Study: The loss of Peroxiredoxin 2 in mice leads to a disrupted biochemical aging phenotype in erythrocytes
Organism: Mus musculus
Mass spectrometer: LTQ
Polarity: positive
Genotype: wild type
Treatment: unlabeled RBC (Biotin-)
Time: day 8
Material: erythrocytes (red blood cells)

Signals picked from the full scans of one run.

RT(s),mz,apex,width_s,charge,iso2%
328,813.5,1.8e5,10,-,-
328,814.5,1.7e5,4,-,-
328,551.4,1.3e5,2,1,-
328,382.2,1.2e5,2,-,-
328,468.1,9.9e4,4,-,-
328,413.5,9.0e4,3,-,-
329,307.0,1.2e6,2,1,4
329,365.9,3.3e5,2,-,-
329,329.3,2.7e5,2,1,-
329,370.2,2.2e5,2,1,-
329,375.4,8.9e4,2,-,-
329,470.2,3.4e5,2,1,-
329,323.5,2.7e5,2,-,-
329,469.4,1.3e5,3,-,-
329,504.2,2.2e5,2,1,-
330,828.6,7.3e5,2,1,-
330,812.5,3.9e5,10,-,-
330,850.4,1.8e5,2,1,-
330,500.2,7.2e4,2,-,-
330,302.0,9.5e4,2,-,-
331,496.3,1.0e6,2,1,7
331,518.3,2.5e5,2,1,-
331,454.1,4.1e5,2,1,-
331,427.5,1.8e5,2,-,-
331,420.2,1.7e5,2,1,-
331,425.3,1.6e5,2,-,-
331,472.3,9.0e4,2,-,-
331,428.2,7.2e5,2,1,7
331,362.0,4.0e5,3,1,-
331,433.4,1.8e5,3,1,-
331,842.5,1.3e5,2,1,-
332,345.1,1.2e5,3,-,-
332,367.3,1.0e5,3,1,-
332,522.3,3.3e5,2,1,-
332,636.3,9.4e4,7,-,-
332,752.3,7.4e4,4,1,-
333,530.2,1.3e6,2,1,6
333,834.6,1.1e6,2,1,-
333,544.3,1.1e6,2,1,10
333,837.6,6.8e5,2,1,17
